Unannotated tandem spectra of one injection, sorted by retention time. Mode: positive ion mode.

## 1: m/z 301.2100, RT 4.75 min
<pre>
- 101.0847 (436),
- 153.1815 (88),
- 154.1949 (265),
- 169.1764 (1000),
- 170.1156 (375),
- 171.2007 (556),
- 187.2254 (153),
- 243.3041 (99),
- 265.3124 (91),
- 283.3086 (487)
</pre>

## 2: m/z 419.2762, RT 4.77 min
<pre>
- 127.1099 (189),
- 275.2471 (274),
- 338.2104 (280),
- 345.2092 (168),
- 356.2287 (424),
- 374.3082 (512),
- 387.2613 (439),
- 401.2507 (1000),
- 402.3094 (256),
- 410.8527 (159)
</pre>

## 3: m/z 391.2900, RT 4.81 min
<pre>
- 149.0234 (1000),
- 167.0337 (89)
</pre>

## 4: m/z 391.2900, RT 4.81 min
<pre>
- 113.0886 (369),
- 149.0096 (1000),
- 167.0815 (216),
- 261.2358 (310),
- 279.2130 (934),
- 328.2671 (108),
- 333.3445 (84),
- 362.3986 (83),
- 373.2556 (462),
- 374.3047 (129)
</pre>

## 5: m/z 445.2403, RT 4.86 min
<pre>
- 181.0793 (240),
- 195.1282 (547),
- 253.1746 (520),
- 311.1949 (315),
- 313.2219 (700),
- 371.2386 (934),
- 385.2821 (515),
- 427.3716 (315),
- 429.1758 (157),
- 436.8738 (1000)
</pre>

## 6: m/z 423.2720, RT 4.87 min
<pre>
- 213.1950 (72),
- 321.1993 (101),
- 347.2543 (494),
- 363.2833 (126),
- 365.2121 (338),
- 378.2423 (94),
- 391.2592 (212),
- 405.2698 (396),
- 406.3347 (112),
- 414.8062 (1000)
</pre>

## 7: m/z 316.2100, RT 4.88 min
<pre>
- 102.1131 (472),
- 123.1232 (136),
- 169.1583 (159),
- 216.1908 (318),
- 253.2565 (658),
- 271.2512 (938),
- 281.2874 (324),
- 284.2311 (143),
- 298.2936 (953),
- 299.2307 (1000)
</pre>

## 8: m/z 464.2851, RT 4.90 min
<pre>
- 367.3491 (84),
- 383.4319 (192),
- 401.2739 (412),
- 406.3353 (1000),
- 419.0740 (125),
- 446.3209 (355),
- 447.3154 (236),
- 453.1725 (292),
- 456.1602 (128),
- 458.8011 (135)
</pre>

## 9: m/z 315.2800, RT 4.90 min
<pre>
- 97.0649 (146),
- 115.0755 (1000),
- 169.1335 (240),
- 170.1419 (77),
- 202.1431 (123),
- 255.1127 (113),
- 257.2222 (503),
- 259.1178 (71),
- 283.1079 (196),
- 297.1832 (151)
</pre>

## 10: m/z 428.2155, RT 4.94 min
<pre>
- 296.1553 (46),
- 301.2231 (46),
- 326.1723 (1000),
- 354.2970 (53),
- 368.2953 (57),
- 372.1869 (479),
- 384.2643 (313),
- 400.2512 (87),
- 410.2808 (76),
- 411.2780 (82)
</pre>

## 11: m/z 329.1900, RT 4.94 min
<pre>
- 98.9843 (36),
- 115.0754 (71),
- 139.0730 (38),
- 183.0627 (60),
- 197.1148 (169),
- 216.1228 (56),
- 255.1188 (41),
- 255.1568 (133),
- 269.1727 (36),
- 329.1932 (1000)
</pre>

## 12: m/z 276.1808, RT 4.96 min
<pre>
- 131.0702 (903),
- 137.0958 (168),
- 149.0599 (166),
- 171.9998 (404),
- 185.1170 (473),
- 200.0850 (884),
- 213.1124 (683),
- 216.1378 (1000),
- 244.0743 (189),
- 259.1181 (358)
</pre>

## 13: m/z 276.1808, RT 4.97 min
<pre>
- 97.1249 (30),
- 127.0887 (48),
- 130.9765 (96),
- 171.1629 (32),
- 213.1343 (40),
- 241.1844 (114),
- 259.2079 (1000)
</pre>

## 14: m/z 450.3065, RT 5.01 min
<pre>
- 123.0590 (447),
- 281.0998 (632),
- 283.1496 (521),
- 369.2826 (527),
- 387.3346 (763),
- 392.3900 (248),
- 405.4373 (307),
- 432.3355 (1000),
- 433.2760 (476),
- 438.9655 (272)
</pre>

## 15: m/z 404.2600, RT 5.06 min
<pre>
- 223.1947 (119),
- 283.2611 (105),
- 323.1878 (235),
- 330.3360 (127),
- 341.1927 (1000),
- 359.1860 (449),
- 369.3490 (106),
- 386.2767 (437),
- 387.3119 (254),
- 404.2564 (166)
</pre>

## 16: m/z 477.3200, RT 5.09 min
<pre>
- 339.4055 (78),
- 383.2660 (108),
- 401.4666 (107),
- 418.4382 (70),
- 419.3398 (137),
- 432.3549 (96),
- 445.3219 (82),
- 459.4054 (405),
- 460.3555 (1000),
- 469.3168 (184)
</pre>

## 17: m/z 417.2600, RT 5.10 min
<pre>
- 213.1512 (200),
- 255.1852 (182),
- 271.2366 (277),
- 329.2112 (252),
- 343.2000 (176),
- 354.3147 (262),
- 372.3489 (334),
- 381.3008 (263),
- 399.2807 (1000),
- 400.2969 (416)
</pre>

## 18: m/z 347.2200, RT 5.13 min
<pre>
- 121.0226 (277),
- 147.0677 (165),
- 163.0829 (248),
- 267.1656 (366),
- 269.1819 (540),
- 287.1830 (170),
- 293.1870 (828),
- 303.2006 (209),
- 311.2181 (712),
- 329.2309 (1000)
</pre>

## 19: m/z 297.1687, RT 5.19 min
<pre>
- 165.1051 (121),
- 179.0825 (386),
- 181.1148 (222),
- 223.2272 (163),
- 237.1714 (144),
- 239.1006 (134),
- 251.1888 (200),
- 252.2665 (179),
- 261.2387 (146),
- 279.1981 (1000)
</pre>

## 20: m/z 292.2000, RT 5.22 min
<pre>
- 123.1646 (108),
- 209.1650 (526),
- 221.1357 (153),
- 234.2246 (139),
- 246.2308 (111),
- 247.1800 (270),
- 256.1689 (133),
- 264.2006 (158),
- 274.1837 (1000),
- 275.2121 (442)
</pre>

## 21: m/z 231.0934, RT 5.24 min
<pre>
- 117.1129 (49),
- 153.1170 (288),
- 157.1097 (64),
- 171.1679 (467),
- 173.1516 (203),
- 175.0879 (680),
- 186.2200 (45),
- 187.1591 (95),
- 188.1943 (61),
- 213.2163 (1000)
</pre>

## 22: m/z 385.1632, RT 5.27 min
<pre>
- 183.1042 (217),
- 195.0970 (230),
- 213.1450 (250),
- 253.1996 (785),
- 255.2140 (305),
- 258.1740 (202),
- 297.2018 (167),
- 311.2465 (905),
- 325.2633 (1000),
- 367.3662 (722)
</pre>

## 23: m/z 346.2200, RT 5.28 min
<pre>
- 123.1502 (115),
- 225.1599 (112),
- 265.2272 (293),
- 272.2488 (146),
- 283.1790 (919),
- 286.2037 (148),
- 301.1966 (678),
- 311.2406 (216),
- 328.2421 (1000),
- 329.2019 (656)
</pre>

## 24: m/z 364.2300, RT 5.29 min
<pre>
- 123.1034 (161),
- 239.2169 (667),
- 279.2307 (644),
- 301.2471 (288),
- 307.3382 (208),
- 319.2556 (193),
- 329.2894 (165),
- 332.3221 (260),
- 346.3058 (1000),
- 347.2788 (314)
</pre>

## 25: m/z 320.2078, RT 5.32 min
<pre>
- 99.1267 (157),
- 115.1237 (118),
- 127.0632 (92),
- 157.1629 (119),
- 227.1623 (126),
- 245.2373 (179),
- 274.1689 (94),
- 285.3295 (214),
- 302.3315 (556),
- 303.1970 (1000)
</pre>

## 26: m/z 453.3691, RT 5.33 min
<pre>
- 208.1754 (39),
- 210.1927 (628),
- 226.1781 (205),
- 227.2189 (325),
- 244.2152 (289),
- 408.3044 (47),
- 417.3802 (95),
- 418.3618 (44),
- 435.4122 (1000),
- 436.3919 (233)
</pre>

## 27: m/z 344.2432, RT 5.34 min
<pre>
- 171.1629 (31),
- 263.1892 (44),
- 281.2286 (171),
- 299.2348 (1000),
- 309.3170 (51),
- 326.2714 (103),
- 327.2687 (284)
</pre>

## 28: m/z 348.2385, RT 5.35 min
<pre>
- 215.1999 (74),
- 253.2439 (106),
- 267.3247 (139),
- 269.2299 (446),
- 271.2609 (150),
- 277.2747 (116),
- 291.2976 (139),
- 295.2802 (867),
- 313.2890 (859),
- 331.2717 (1000)
</pre>

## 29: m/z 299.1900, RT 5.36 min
<pre>
- 169.2049 (126),
- 171.1374 (56),
- 199.1738 (140),
- 210.1899 (133),
- 211.1749 (81),
- 228.1818 (434),
- 253.1677 (199),
- 254.1520 (95),
- 263.1834 (320),
- 281.2045 (1000)
</pre>

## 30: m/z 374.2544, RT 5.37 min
<pre>
- 99.1209 (87),
- 155.1543 (85),
- 169.1093 (838),
- 170.1341 (120),
- 243.2325 (88),
- 262.3001 (82),
- 301.2151 (101),
- 312.1823 (76),
- 357.2742 (1000),
- 358.3898 (100)
</pre>

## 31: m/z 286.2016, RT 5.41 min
<pre>
- 123.1662 (86),
- 141.1561 (86),
- 169.0957 (145),
- 170.1335 (494),
- 188.1501 (726),
- 223.1856 (70),
- 241.1814 (263),
- 251.1998 (320),
- 268.3115 (334),
- 269.2317 (1000)
</pre>

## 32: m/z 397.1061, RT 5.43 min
<pre>
- 265.1583 (256),
- 309.3236 (297),
- 323.2414 (288),
- 337.2874 (536),
- 339.1920 (216),
- 351.3671 (276),
- 365.3517 (484),
- 378.3812 (321),
- 379.3186 (1000),
- 380.3050 (208)
</pre>

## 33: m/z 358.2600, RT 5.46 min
<pre>
- 137.1461 (188),
- 155.1061 (426),
- 251.1468 (160),
- 267.1742 (121),
- 295.1680 (606),
- 299.2513 (276),
- 313.1586 (1000),
- 323.3118 (255),
- 340.2825 (426),
- 341.1905 (734)
</pre>

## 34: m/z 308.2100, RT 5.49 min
<pre>
- 125.0626 (35),
- 164.2069 (69),
- 202.0913 (63),
- 220.2114 (43),
- 236.2238 (34),
- 248.1862 (120),
- 250.2270 (151),
- 251.1909 (109),
- 290.2323 (1000),
- 291.2784 (400)
</pre>

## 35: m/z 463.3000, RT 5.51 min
<pre>
- 171.0577 (168),
- 351.2598 (184),
- 369.3052 (243),
- 387.2546 (466),
- 400.3901 (208),
- 403.2212 (261),
- 405.2800 (520),
- 419.1492 (170),
- 445.2752 (1000),
- 446.1310 (526)
</pre>

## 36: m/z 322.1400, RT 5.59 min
<pre>
- 140.1251 (699),
- 183.0044 (458),
- 209.1250 (188),
- 220.1494 (216),
- 249.0592 (259),
- 277.1485 (269),
- 291.2807 (277),
- 292.2860 (296),
- 304.2278 (1000),
- 305.1738 (497)
</pre>

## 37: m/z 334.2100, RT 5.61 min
<pre>
- 116.1165 (208),
- 168.9856 (155),
- 187.0312 (379),
- 219.1841 (105),
- 249.1602 (190),
- 251.1395 (110),
- 271.2251 (222),
- 289.2039 (157),
- 316.2251 (1000),
- 317.1570 (197)
</pre>

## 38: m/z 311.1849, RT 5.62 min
<pre>
- 223.1912 (42),
- 237.1625 (123),
- 251.1773 (159),
- 253.2147 (135),
- 255.1235 (276),
- 265.3202 (51),
- 275.3020 (56),
- 279.2184 (154),
- 293.2126 (1000),
- 294.1426 (32)
</pre>

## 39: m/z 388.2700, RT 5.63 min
<pre>
- 157.1410 (69),
- 225.1530 (87),
- 269.2419 (70),
- 307.2625 (152),
- 314.2872 (81),
- 325.2037 (1000),
- 343.2600 (290),
- 353.3677 (91),
- 370.2916 (275),
- 371.2740 (997)
</pre>

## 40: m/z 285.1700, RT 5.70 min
<pre>
- 97.0650 (115),
- 98.9844 (236),
- 114.0914 (146),
- 124.9999 (434),
- 160.9765 (628),
- 183.1487 (62),
- 186.9917 (132),
- 222.9687 (1000),
- 225.1604 (90),
- 267.1738 (62)
</pre>

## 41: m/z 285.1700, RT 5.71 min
<pre>
- 97.0738 (233),
- 169.1196 (130),
- 207.1432 (385),
- 223.0278 (175),
- 225.2409 (372),
- 239.1444 (174),
- 249.1807 (122),
- 253.2169 (138),
- 267.2075 (1000),
- 268.1777 (226)
</pre>

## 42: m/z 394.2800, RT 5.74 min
<pre>
- 97.1172 (136),
- 99.0984 (177),
- 123.1430 (138),
- 125.0903 (106),
- 297.3226 (149),
- 331.3287 (136),
- 336.4070 (105),
- 362.2914 (115),
- 376.3414 (1000),
- 377.3118 (384)
</pre>

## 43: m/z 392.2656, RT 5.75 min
<pre>
- 97.0650 (164),
- 99.0441 (99),
- 113.0601 (181),
- 123.0809 (200),
- 149.0233 (120),
- 289.2022 (140),
- 290.2061 (370),
- 307.2131 (418),
- 308.2166 (1000),
- 374.2654 (559)
</pre>

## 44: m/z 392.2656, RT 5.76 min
<pre>
- 113.0832 (162),
- 149.0656 (94),
- 280.2335 (109),
- 292.3493 (110),
- 295.2719 (104),
- 308.3026 (112),
- 329.2083 (462),
- 373.7282 (99),
- 374.3930 (1000),
- 375.2512 (428)
</pre>

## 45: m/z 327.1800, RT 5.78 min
<pre>
- 177.1654 (537),
- 195.1392 (547),
- 200.1628 (692),
- 235.2282 (373),
- 239.2241 (215),
- 251.1729 (206),
- 253.1780 (597),
- 267.2338 (396),
- 295.1895 (397),
- 309.2663 (1000)
</pre>

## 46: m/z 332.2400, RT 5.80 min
<pre>
- 113.0593 (315),
- 123.1403 (184),
- 151.1530 (316),
- 169.1579 (1000),
- 251.2295 (144),
- 258.2636 (369),
- 269.2287 (441),
- 287.1126 (391),
- 314.2973 (616),
- 315.2764 (324)
</pre>

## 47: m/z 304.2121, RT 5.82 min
<pre>
- 113.0599 (439),
- 123.0803 (201),
- 123.1173 (255),
- 127.0754 (200),
- 149.0596 (332),
- 202.0496 (444),
- 211.1337 (299),
- 220.1077 (1000),
- 221.1283 (273),
- 286.1892 (543)
</pre>

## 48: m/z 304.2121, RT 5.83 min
<pre>
- 169.0400 (204),
- 185.2053 (99),
- 211.2091 (110),
- 227.1276 (168),
- 241.2556 (204),
- 248.2602 (112),
- 259.1617 (163),
- 272.1521 (172),
- 286.2165 (1000),
- 287.2068 (787)
</pre>

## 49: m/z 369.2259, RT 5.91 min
<pre>
- 183.0481 (99),
- 197.0829 (269),
- 237.1222 (240),
- 253.1310 (130),
- 295.1754 (350),
- 309.2099 (1000),
- 311.1435 (144),
- 337.2250 (95),
- 351.2096 (481),
- 352.2818 (104)
</pre>

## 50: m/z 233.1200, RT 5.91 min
<pre>
- 111.0443 (63),
- 149.0598 (115),
- 159.0809 (30),
- 187.1118 (1000),
- 205.1223 (114),
- 215.1067 (520),
- 233.1186 (723)
</pre>

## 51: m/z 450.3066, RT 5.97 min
<pre>
- 123.1499 (133),
- 387.4213 (243),
- 391.3829 (235),
- 392.3672 (1000),
- 405.3167 (186),
- 415.3143 (100),
- 432.3573 (465),
- 433.3627 (254),
- 438.8267 (188),
- 444.2486 (194)
</pre>

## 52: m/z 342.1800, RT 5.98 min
<pre>
- 226.2430 (107),
- 244.2365 (341),
- 257.2191 (140),
- 279.2604 (388),
- 297.1532 (1000),
- 300.2011 (110),
- 307.1706 (235),
- 310.2574 (130),
- 324.2548 (735),
- 325.2280 (799)
</pre>

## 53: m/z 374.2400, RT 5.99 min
<pre>
- 291.2400 (207),
- 293.2316 (118),
- 300.3048 (207),
- 311.2025 (1000),
- 316.2755 (110),
- 329.2748 (439),
- 338.2510 (124),
- 339.2365 (99),
- 356.2652 (973),
- 357.3379 (433)
</pre>

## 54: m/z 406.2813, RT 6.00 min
<pre>
- 88.1041 (704),
- 304.1639 (552),
- 305.1590 (1000),
- 334.3342 (618),
- 349.1193 (231),
- 362.2414 (537),
- 372.2323 (272),
- 375.1949 (215),
- 389.2518 (993),
- 390.2438 (536)
</pre>

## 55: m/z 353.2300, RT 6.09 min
<pre>
- 181.0750 (102),
- 230.2127 (91),
- 235.1672 (109),
- 251.0908 (207),
- 279.2218 (164),
- 293.1936 (297),
- 295.2252 (271),
- 317.2556 (289),
- 335.2574 (1000),
- 336.3175 (225)
</pre>

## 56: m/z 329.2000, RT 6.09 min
<pre>
- 98.9843 (442),
- 160.0603 (173),
- 213.0533 (54),
- 216.1230 (275),
- 255.1130 (556),
- 269.1291 (75),
- 297.1238 (711),
- 301.1567 (61),
- 311.1996 (61),
- 329.2048 (1000)
</pre>

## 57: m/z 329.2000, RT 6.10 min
<pre>
- 183.1250 (193),
- 201.1329 (150),
- 216.1612 (193),
- 251.0976 (143),
- 253.0603 (322),
- 255.1567 (250),
- 269.2956 (142),
- 284.2336 (275),
- 297.1231 (921),
- 311.2214 (1000)
</pre>

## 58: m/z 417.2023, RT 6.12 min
<pre>
- 157.1901 (107),
- 315.3585 (101),
- 339.4024 (96),
- 357.3143 (276),
- 371.4344 (198),
- 372.3451 (713),
- 381.2210 (104),
- 385.4732 (172),
- 399.4252 (1000),
- 400.3756 (346)
</pre>

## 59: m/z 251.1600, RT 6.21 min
<pre>
- 121.0832 (83),
- 123.0693 (1000),
- 159.1376 (82),
- 175.0889 (110),
- 187.1307 (219),
- 191.1150 (244),
- 205.1508 (75),
- 209.0879 (80),
- 215.1624 (371),
- 233.1237 (775)
</pre>

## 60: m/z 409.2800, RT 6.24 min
<pre>
- 349.2515 (85),
- 351.2723 (49),
- 364.3085 (154),
- 391.2820 (143),
- 392.3065 (1000),
- 392.9706 (48)
</pre>

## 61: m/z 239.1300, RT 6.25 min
<pre>
- 72.0654 (394),
- 88.0632 (290),
- 126.1333 (128),
- 133.0494 (103),
- 140.1248 (393),
- 157.1084 (278),
- 163.0867 (1000),
- 181.1113 (117),
- 203.1498 (135),
- 221.1789 (871)
</pre>

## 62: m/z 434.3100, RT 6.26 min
<pre>
- 123.1202 (31),
- 323.1240 (47),
- 333.2927 (1000),
- 371.1947 (72),
- 376.4055 (39),
- 389.3528 (507),
- 398.4318 (34),
- 416.4071 (201),
- 417.3512 (106),
- 425.6857 (42)
</pre>

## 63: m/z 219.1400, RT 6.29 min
<pre>
- 123.1664 (41),
- 145.1827 (102),
- 149.1687 (89),
- 159.1430 (120),
- 163.2033 (79),
- 173.1910 (109),
- 177.1524 (129),
- 178.0950 (56),
- 201.1864 (1000)
</pre>

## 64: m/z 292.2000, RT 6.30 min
<pre>
- 218.1815 (75),
- 232.2090 (100),
- 234.2032 (85),
- 236.2637 (73),
- 246.3048 (79),
- 248.2999 (77),
- 256.3145 (125),
- 257.2271 (81),
- 274.2265 (1000),
- 275.2463 (245)
</pre>

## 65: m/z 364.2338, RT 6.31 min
<pre>
- 88.1226 (74),
- 101.0459 (47),
- 292.2419 (102),
- 332.3116 (87),
- 346.2672 (1000),
- 347.1670 (111)
</pre>

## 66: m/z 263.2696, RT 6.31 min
<pre>
- 123.0805 (96),
- 132.1384 (1000),
- 137.0962 (56),
- 149.0597 (332),
- 189.0909 (79),
- 203.1066 (105),
- 205.1586 (52),
- 217.1225 (55),
- 245.1170 (81),
- 245.1529 (108)
</pre>

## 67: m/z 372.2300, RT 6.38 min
<pre>
- 256.2236 (48),
- 269.2665 (101),
- 288.2225 (1000),
- 289.2795 (127),
- 291.2516 (57),
- 309.2898 (451),
- 326.2636 (78),
- 327.2697 (687),
- 354.3006 (500),
- 355.2553 (409)
</pre>

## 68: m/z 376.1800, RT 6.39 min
<pre>
- 173.0649 (98),
- 191.1176 (159),
- 209.1235 (1000),
- 313.2324 (39),
- 331.1239 (41),
- 341.2292 (164),
- 358.2625 (85),
- 359.1878 (370)
</pre>

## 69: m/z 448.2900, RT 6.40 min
<pre>
- 209.1643 (139),
- 263.1855 (116),
- 283.1862 (316),
- 367.4054 (177),
- 385.3620 (608),
- 403.3026 (576),
- 412.4058 (299),
- 413.2916 (208),
- 430.4287 (764),
- 431.3127 (1000)
</pre>

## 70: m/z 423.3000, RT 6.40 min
<pre>
- 277.1558 (39),
- 292.2022 (444),
- 332.2335 (72),
- 360.2286 (1000),
- 378.2390 (733)
</pre>

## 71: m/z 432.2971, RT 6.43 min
<pre>
- 194.0097 (329),
- 320.9793 (55),
- 323.0025 (52),
- 351.2756 (47),
- 369.2737 (181),
- 387.2658 (271),
- 396.2952 (49),
- 397.2758 (58),
- 414.2943 (410),
- 415.3289 (1000)
</pre>

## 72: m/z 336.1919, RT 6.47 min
<pre>
- 114.1169 (52),
- 234.2656 (115),
- 252.1748 (488),
- 253.1175 (31),
- 273.2649 (32),
- 278.2539 (60),
- 300.3232 (40),
- 308.2162 (122),
- 318.2250 (1000),
- 319.2235 (53)
</pre>

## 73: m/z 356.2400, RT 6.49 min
<pre>
- 156.0815 (82),
- 240.1378 (109),
- 258.1714 (1000),
- 275.1951 (36),
- 282.1536 (46),
- 293.2400 (231),
- 311.1992 (241),
- 325.1567 (107),
- 338.2466 (230),
- 339.1976 (210)
</pre>

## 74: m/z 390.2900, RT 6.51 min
<pre>
- 123.1009 (161),
- 151.0970 (129),
- 169.0775 (607),
- 209.1654 (208),
- 277.2745 (179),
- 327.3370 (390),
- 334.3580 (249),
- 345.2643 (243),
- 372.2923 (1000),
- 373.2698 (441)
</pre>

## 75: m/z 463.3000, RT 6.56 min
<pre>
- 310.3559 (318),
- 369.3189 (206),
- 372.3183 (368),
- 387.3254 (250),
- 400.3735 (251),
- 405.3261 (451),
- 418.3613 (366),
- 419.3262 (1000),
- 445.3880 (675),
- 446.2839 (240)
</pre>

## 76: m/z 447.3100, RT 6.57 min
<pre>
- 97.0651 (46),
- 113.0612 (30),
- 123.0790 (38),
- 149.0235 (90),
- 171.1494 (110),
- 333.1898 (57),
- 384.2285 (63),
- 402.2389 (1000),
- 429.3001 (44)
</pre>

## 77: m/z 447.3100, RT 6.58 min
<pre>
- 141.0745 (162),
- 171.1013 (82),
- 289.1794 (246),
- 384.3517 (117),
- 387.1548 (75),
- 389.3566 (450),
- 402.2862 (1000),
- 411.2784 (163),
- 429.3218 (587),
- 430.2714 (141)
</pre>

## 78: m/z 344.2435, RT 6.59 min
<pre>
- 169.1079 (108),
- 170.1192 (121),
- 172.1175 (112),
- 281.2095 (369),
- 286.2155 (108),
- 299.2290 (451),
- 308.3031 (91),
- 309.2241 (150),
- 326.2792 (480),
- 327.2383 (1000)
</pre>

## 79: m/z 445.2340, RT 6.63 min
<pre>
- 364.2799 (67),
- 382.2877 (132),
- 385.3538 (103),
- 387.2234 (109),
- 400.2977 (101),
- 413.3744 (70),
- 427.3064 (452),
- 428.3095 (98),
- 429.2353 (220),
- 436.8592 (1000)
</pre>

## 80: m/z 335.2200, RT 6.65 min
<pre>
- 155.1319 (91),
- 219.1588 (60),
- 233.2269 (75),
- 251.2195 (82),
- 275.2577 (52),
- 277.2483 (158),
- 299.3095 (246),
- 303.2061 (56),
- 317.3141 (1000),
- 318.3120 (99)
</pre>

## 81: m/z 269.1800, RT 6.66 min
<pre>
- 123.0481 (85),
- 169.1743 (91),
- 179.1527 (55),
- 184.1609 (107),
- 195.2098 (79),
- 223.2326 (103),
- 233.2617 (132),
- 237.2347 (57),
- 251.2693 (1000),
- 252.2925 (73)
</pre>

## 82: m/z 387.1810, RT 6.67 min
<pre>
- 105.0815 (1000),
- 119.0291 (58),
- 127.0611 (187),
- 233.2330 (55),
- 263.1050 (170),
- 265.1386 (90),
- 281.1666 (445),
- 342.3240 (101),
- 369.3388 (214),
- 370.2672 (65)
</pre>

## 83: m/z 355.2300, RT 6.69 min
<pre>
- 227.1971 (225),
- 253.0497 (274),
- 281.2501 (121),
- 295.1661 (211),
- 297.1754 (172),
- 309.2297 (113),
- 310.2213 (137),
- 319.1875 (123),
- 337.2198 (1000),
- 338.2301 (149)
</pre>

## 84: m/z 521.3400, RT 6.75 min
<pre>
- 181.1568 (168),
- 215.0956 (404),
- 409.3880 (151),
- 427.3818 (184),
- 445.3322 (1000),
- 461.3674 (167),
- 463.3703 (884),
- 502.7578 (156),
- 503.5062 (618),
- 504.4369 (784)
</pre>

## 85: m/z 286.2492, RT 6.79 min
<pre>
- 172.1740 (86),
- 173.2083 (77),
- 187.1340 (75),
- 188.1458 (185),
- 226.1801 (69),
- 241.2148 (200),
- 250.2289 (70),
- 251.2094 (92),
- 268.2650 (448),
- 269.2337 (1000)
</pre>

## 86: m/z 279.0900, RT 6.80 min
<pre>
- 109.1010 (8),
- 123.0802 (9),
- 149.0234 (46),
- 149.0596 (12),
- 221.1526 (6),
- 261.1486 (16),
- 261.1850 (19),
- 279.0934 (1000)
</pre>

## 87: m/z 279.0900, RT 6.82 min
<pre>
- 123.0543 (62),
- 149.0100 (185),
- 151.0688 (33),
- 193.0970 (36),
- 195.1954 (45),
- 205.0105 (1000),
- 221.1786 (130),
- 233.2237 (75),
- 243.2380 (122),
- 261.1580 (580)
</pre>

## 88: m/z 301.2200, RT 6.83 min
<pre>
- 169.1897 (66),
- 185.1574 (83),
- 199.2017 (79),
- 241.1701 (148),
- 245.1546 (63),
- 255.2381 (138),
- 265.3075 (237),
- 273.2882 (64),
- 283.2509 (1000),
- 284.2567 (70)
</pre>

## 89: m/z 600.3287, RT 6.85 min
<pre>
- 184.0198 (83),
- 422.2294 (53),
- 462.3045 (493),
- 502.2892 (123),
- 542.4611 (44),
- 564.4459 (49),
- 582.4211 (1000),
- 583.5385 (81),
- 591.6157 (242),
- 592.4467 (41)
</pre>

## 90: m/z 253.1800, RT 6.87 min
<pre>
- 123.1134 (74),
- 175.1570 (46),
- 177.1629 (48),
- 179.1554 (46),
- 193.1917 (77),
- 197.1086 (76),
- 207.2600 (72),
- 217.2114 (208),
- 235.2521 (1000),
- 236.2934 (50)
</pre>

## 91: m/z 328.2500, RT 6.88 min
<pre>
- 140.0950 (102),
- 155.2049 (46),
- 156.1582 (45),
- 245.1662 (82),
- 265.2427 (101),
- 270.2925 (52),
- 282.1783 (54),
- 283.2566 (1000),
- 310.2840 (263),
- 311.2895 (239)
</pre>

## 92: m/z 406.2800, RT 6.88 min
<pre>
- 130.1591 (164),
- 220.1080 (182),
- 294.1824 (102),
- 304.1656 (1000),
- 322.1764 (789),
- 323.1615 (99),
- 360.2281 (102),
- 361.1281 (326),
- 361.2317 (603),
- 378.3347 (153)
</pre>

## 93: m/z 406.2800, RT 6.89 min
<pre>
- 304.2372 (1000),
- 305.2359 (129),
- 323.2342 (187),
- 343.2713 (144),
- 347.3233 (87),
- 360.3369 (137),
- 361.2733 (673),
- 378.4221 (333),
- 388.2921 (679),
- 389.2499 (137)
</pre>

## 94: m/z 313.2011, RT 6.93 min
<pre>
- 109.1014 (45),
- 128.0529 (1000),
- 129.0564 (49),
- 130.0490 (71),
- 165.0885 (88),
- 200.1284 (54),
- 215.1746 (62),
- 239.1616 (85),
- 271.1671 (89),
- 313.1990 (641)
</pre>

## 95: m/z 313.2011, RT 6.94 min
<pre>
- 181.1612 (163),
- 183.1371 (139),
- 200.1791 (132),
- 239.2658 (177),
- 253.2390 (184),
- 255.2230 (143),
- 268.2535 (136),
- 281.1175 (129),
- 295.2408 (1000),
- 296.2661 (129)
</pre>

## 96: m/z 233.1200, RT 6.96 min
<pre>
- 135.0804 (41),
- 149.0598 (217),
- 159.0806 (153),
- 173.0961 (68),
- 187.0751 (78),
- 187.1118 (297),
- 205.0861 (42),
- 205.1223 (115),
- 215.1066 (888),
- 233.1177 (1000)
</pre>

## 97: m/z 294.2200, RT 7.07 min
<pre>
- 149.1598 (109),
- 164.1986 (90),
- 182.1754 (171),
- 220.0642 (101),
- 236.3003 (97),
- 249.2926 (96),
- 258.2330 (145),
- 262.7706 (85),
- 276.2755 (1000),
- 277.2442 (371)
</pre>

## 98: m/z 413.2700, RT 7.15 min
<pre>
- 169.1226 (175),
- 300.3018 (136),
- 315.2516 (268),
- 353.3148 (215),
- 355.3598 (165),
- 368.3347 (206),
- 377.3011 (133),
- 394.4652 (115),
- 395.3527 (1000),
- 396.2949 (259)
</pre>

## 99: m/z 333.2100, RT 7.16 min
<pre>
- 187.1865 (66),
- 189.1463 (71),
- 199.1764 (56),
- 205.2008 (67),
- 217.1961 (56),
- 269.2799 (62),
- 287.2965 (55),
- 297.2515 (170),
- 301.2716 (88),
- 315.2718 (1000)
</pre>

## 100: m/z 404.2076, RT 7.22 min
<pre>
- 97.0646 (793),
- 111.0442 (877),
- 115.0760 (631),
- 123.0801 (464),
- 129.0550 (754),
- 202.1144 (681),
- 203.1173 (592),
- 204.1162 (467),
- 233.1175 (556),
- 386.2420 (1000)
</pre>

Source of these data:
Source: Mus musculus; MERS coronavirus
MS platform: LTQ Orbitrap Velos
Sample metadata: method: lipidomics LC-MS/MS positive mode, LTQ Orbitrap Velos, HSS T3; time: day 7; treatment: icMERS-CoV MA1 infection, 5x10^6 pfu; dose: 5x10^6 pfu; material: lung; strain: C57BL/6J-hDPP4
Dataset: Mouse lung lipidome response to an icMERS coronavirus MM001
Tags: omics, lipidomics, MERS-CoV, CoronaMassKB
